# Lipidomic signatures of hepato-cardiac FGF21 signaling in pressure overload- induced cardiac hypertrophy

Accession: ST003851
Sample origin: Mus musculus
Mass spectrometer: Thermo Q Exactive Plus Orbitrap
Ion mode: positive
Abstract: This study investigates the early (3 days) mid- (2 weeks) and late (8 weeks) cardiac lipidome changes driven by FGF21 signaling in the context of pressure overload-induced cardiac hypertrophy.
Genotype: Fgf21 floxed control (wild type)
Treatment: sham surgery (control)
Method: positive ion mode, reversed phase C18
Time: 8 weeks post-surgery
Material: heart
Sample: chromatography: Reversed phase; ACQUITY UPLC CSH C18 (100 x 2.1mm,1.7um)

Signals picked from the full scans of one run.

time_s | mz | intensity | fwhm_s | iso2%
429 | 178.1591 | 6.5e5 | 61 | -
429 | 817.7236 | 6.0e5 | 19 | -
429 | 269.1971 | 5.4e5 | 69 | -
429 | 275.2118 | 5.3e5 | 53 | -
431 | 860.6176 | 1.2e6 | 13 | -
431 | 893.6391 | 8.7e5 | 11 | -
431 | 224.1394 | 7.0e5 | 65 | -
431 | 162.1117 | 5.2e5 | 26 | -
431 | 396.3321 | 4.9e5 | 74 | -
433 | 192.1384 | 1.1e6 | 65 | -
433 | 267.1815 | 1.0e6 | 63 | -
433 | 251.1390 | 5.6e5 | 49 | -
433 | 291.2542 | 5.6e5 | 32 | -
433 | 291.2067 | 4.9e5 | 57 | -
433 | 304.2383 | 4.9e5 | 17 | -
433 | 282.2175 | 4.6e5 | 24 | -
435 | 282.1811 | 1.1e6 | 61 | -
435 | 292.2997 | 1.0e6 | 8 | -
435 | 280.2132 | 1.0e6 | 63 | -
435 | 229.1700 | 9.9e5 | 106 | -
435 | 244.1656 | 8.3e5 | 55 | -
435 | 236.1868 | 8.0e5 | 61 | -
435 | 627.5354 | 6.3e5 | 8 | -
435 | 244.2020 | 5.1e5 | 28 | -
435 | 279.1815 | 4.6e5 | 15 | -
437 | 633.5251 | 1.2e6 | 10 | -
437 | 207.1605 | 6.9e5 | 63 | -
437 | 283.1651 | 6.9e5 | 67 | -
437 | 232.1445 | 5.6e5 | 101 | -
437 | 265.1547 | 5.6e5 | 100 | -
437 | 320.2332 | 5.4e5 | 67 | -
437 | 322.2125 | 5.3e5 | 40 | -
437 | 253.2273 | 5.1e5 | 69 | -
437 | 340.3938 | 4.6e5 | 34 | -
439 | 263.1754 | 1.2e6 | 65 | -
439 | 306.2175 | 1.1e6 | 67 | -
439 | 718.5757 | 6.5e5 | 23 | -
439 | 157.1700 | 5.6e5 | 26 | -
439 | 279.2372 | 5.0e5 | 57 | -
439 | 290.1863 | 4.9e5 | 28 | -
439 | 212.1476 | 4.4e5 | 24 | -
441 | 259.1805 | 1.2e6 | 67 | -
441 | 239.1947 | 9.7e5 | 69 | -
441 | 206.1289 | 9.3e5 | 63 | -
441 | 288.2070 | 6.9e5 | 73 | -
441 | 240.2151 | 6.0e5 | 102 | -
441 | 289.2022 | 5.8e5 | 57 | -
441 | 170.1653 | 5.6e5 | 76 | -
441 | 193.1450 | 5.5e5 | 94 | -
441 | 261.2424 | 5.1e5 | 89 | -
441 | 294.1812 | 4.8e5 | 34 | -
441 | 293.1858 | 4.7e5 | 11 | -
443 | 280.2019 | 1.2e6 | 65 | -
443 | 240.2070 | 1.2e6 | 65 | -
443 | 177.1467 | 1.2e6 | 83 | -
443 | 169.1418 | 1.1e6 | 105 | -
443 | 293.2334 | 9.3e5 | 63 | -
443 | 318.2652 | 7.6e5 | 75 | -
443 | 281.1971 | 7.2e5 | 67 | -
443 | 284.2443 | 6.8e5 | 63 | -
443 | 176.0708 | 6.0e5 | 105 | -
443 | 296.2332 | 5.7e5 | 103 | -
443 | 266.1386 | 5.4e5 | 57 | -
443 | 253.2386 | 5.3e5 | 26 | -
443 | 320.2445 | 5.3e5 | 21 | -
443 | 293.1971 | 4.4e5 | 29 | -
444 | 186.1239 | 1.2e6 | 44 | -
444 | 231.1857 | 1.1e6 | 65 | -
444 | 229.1911 | 9.0e5 | 79 | -
444 | 768.5458 | 9.0e5 | 13 | -
444 | 278.2055 | 6.6e5 | 103 | -
444 | 192.1232 | 6.6e5 | 100 | -
444 | 271.2016 | 5.6e5 | 77 | -
444 | 321.2761 | 4.7e5 | 19 | -
444 | 319.2493 | 4.4e5 | 17 | -
446 | 191.1395 | 8.3e5 | 65 | -
446 | 180.1021 | 5.9e5 | 105 | -
446 | 271.1652 | 5.4e5 | 69 | -
446 | 228.1786 | 5.4e5 | 117 | -
446 | 185.2013 | 5.3e5 | 25 | -
446 | 294.2651 | 5.3e5 | 105 | -
448 | 308.2331 | 1.2e6 | 65 | -
448 | 177.1237 | 1.2e6 | 34 | -
448 | 279.1703 | 5.9e5 | 88 | -
448 | 161.1156 | 5.2e5 | 211 | -
448 | 250.1550 | 5.0e5 | 56 | -
448 | 317.2336 | 4.6e5 | 15 | -
448 | 208.1527 | 4.5e5 | 9 | -
450 | 216.1497 | 5.9e5 | 102 | -
450 | 242.2056 | 5.6e5 | 71 | -
450 | 283.2128 | 5.6e5 | 57 | -
450 | 300.2070 | 5.4e5 | 15 | -
450 | 162.0914 | 5.3e5 | 44 | -
450 | 269.1761 | 5.0e5 | 73 | -
450 | 209.1761 | 5.0e5 | 15 | -
450 | 304.2019 | 4.3e5 | 11 | -
452 | 293.2222 | 1.2e6 | 65 | -
452 | 162.1126 | 5.7e5 | 23 | -
452 | 748.5433 | 5.4e5 | 10 | -
452 | 213.1680 | 5.0e5 | 17 | -
452 | 281.2223 | 4.3e5 | 44 | -
454 | 302.2226 | 4.9e5 | 42 | -
456 | 385.2738 | 9.2e5 | 12 | -
458 | 1086.7611 | 5.3e5 | 12 | -
462 | 208.7713 | 8.2e5 | 8 | -
466 | 819.6129 | 5.8e5 | 8 | -
466 | 226.1203 | 5.7e5 | 12 | -
468 | 780.5916 | 7.0e5 | 10 | -
468 | 865.6438 | 6.1e5 | 8 | -
470 | 1484.1068 | 9.7e5 | 8 | -
472 | 788.7621 | 8.4e5 | 10 | -
472 | 187.1232 | 4.4e5 | 20 | -
472 | 702.6233 | 4.0e5 | 49 | -
474 | 756.5513 | 9.6e5 | 18 | -
474 | 271.2017 | 5.4e5 | 25 | -
474 | 253.2104 | 4.8e5 | 27 | -
474 | 157.1700 | 4.7e5 | 27 | -
474 | 242.2057 | 4.5e5 | 27 | -
474 | 193.1450 | 4.5e5 | 35 | -
476 | 162.1121 | 4.8e5 | 14 | -
476 | 309.2285 | 4.6e5 | 16 | -
476 | 155.1544 | 4.6e5 | 33 | -
476 | 279.2372 | 4.5e5 | 29 | -
478 | 224.1838 | 5.6e5 | 27 | -
478 | 296.2332 | 4.7e5 | 17 | -
478 | 245.1941 | 4.7e5 | 39 | -
478 | 185.2013 | 4.5e5 | 15 | -
478 | 338.3417 | 4.2e5 | 27 | -
478 | 322.2125 | 3.8e5 | 23 | -
478 | 685.6254 | 3.7e5 | 25 | -
479 | 222.1681 | 6.0e5 | 43 | -
479 | 295.2016 | 5.2e5 | 25 | -
479 | 209.1843 | 4.8e5 | 9 | -
479 | 266.1387 | 4.7e5 | 21 | -
479 | 271.1652 | 4.4e5 | 7 | -
479 | 255.1815 | 4.2e5 | 23 | -
479 | 302.2226 | 3.6e5 | 29 | -
481 | 256.1907 | 3.7e5 | 27 | -
483 | 1460.1072 | 1.2e6 | 8 | -
483 | 818.6399 | 5.9e5 | 10 | -
483 | 396.3321 | 4.2e5 | 19 | -
483 | 208.1527 | 4.2e5 | 31 | -
485 | 253.2217 | 4.6e5 | 19 | -
485 | 880.6218 | 3.9e5 | 12 | -
487 | 798.6009 | 1.0e6 | 12 | -
487 | 706.5767 | 7.2e5 | 12 | -
487 | 780.5898 | 7.0e5 | 10 | -
487 | 987.7499 | 6.1e5 | 10 | -
487 | 200.1839 | 4.2e5 | 17 | -
487 | 321.2536 | 3.6e5 | 10 | -
489 | 170.1370 | 5.1e5 | 39 | -
491 | 520.5096 | 9.6e5 | 10 | -
493 | 820.6213 | 1.1e6 | 14 | -
495 | 795.6089 | 9.1e5 | 20 | -
495 | 685.6250 | 5.6e5 | 12 | -
497 | 814.5352 | 7.8e5 | 23 | -
497 | 919.6536 | 5.8e5 | 8 | -
497 | 868.6537 | 5.4e5 | 12 | -
499 | 778.5772 | 9.4e5 | 10 | -
499 | 354.2791 | 6.3e5 | 8 | -
505 | 702.5441 | 8.0e5 | 8 | -
507 | 692.5233 | 1.2e6 | 8 | -
507 | 320.2445 | 4.8e5 | 23 | -
509 | 738.5447 | 7.8e5 | 8 | -
509 | 832.5844 | 6.5e5 | 17 | -
509 | 858.5995 | 5.9e5 | 8 | -
509 | 320.2332 | 5.5e5 | 49 | -
509 | 238.1074 | 4.7e5 | 54 | -
509 | 225.1234 | 4.5e5 | 17 | -
509 | 171.1129 | 4.0e5 | 50 | -
509 | 200.1839 | 3.8e5 | 13 | -
511 | 314.2225 | 5.6e5 | 40 | -
511 | 291.2067 | 5.0e5 | 15 | -
511 | 249.1791 | 4.6e5 | 50 | -
511 | 237.1235 | 4.6e5 | 25 | -
511 | 253.2386 | 4.2e5 | 9 | -
512 | 162.1120 | 5.1e5 | 15 | -
512 | 185.2013 | 4.8e5 | 21 | -
512 | 269.1760 | 4.5e5 | 37 | -
512 | 280.1655 | 4.2e5 | 9 | -
512 | 294.1812 | 4.2e5 | 11 | -
514 | 192.1384 | 1.1e6 | 60 | -
514 | 764.5604 | 1.0e6 | 9 | -
514 | 208.1698 | 5.5e5 | 24 | -
514 | 256.1908 | 4.8e5 | 19 | -
514 | 746.6267 | 4.1e5 | 7 | -
516 | 155.1544 | 5.2e5 | 32 | -
516 | 243.1857 | 5.0e5 | 38 | -
516 | 213.1679 | 4.7e5 | 29 | -
516 | 317.2335 | 4.6e5 | 17 | -
516 | 209.1843 | 4.5e5 | 23 | -
516 | 293.1858 | 4.1e5 | 21 | -
518 | 727.5479 | 7.7e5 | 8 | -
520 | 844.6546 | 4.7e5 | 8 | -
522 | 194.1371 | 5.9e5 | 45 | -
526 | 183.1574 | 5.1e5 | 19 | -
526 | 285.2365 | 4.6e5 | 14 | -
528 | 281.2222 | 4.9e5 | 55 | -
528 | 661.4941 | 4.8e5 | 19 | -
528 | 193.1450 | 4.7e5 | 30 | -
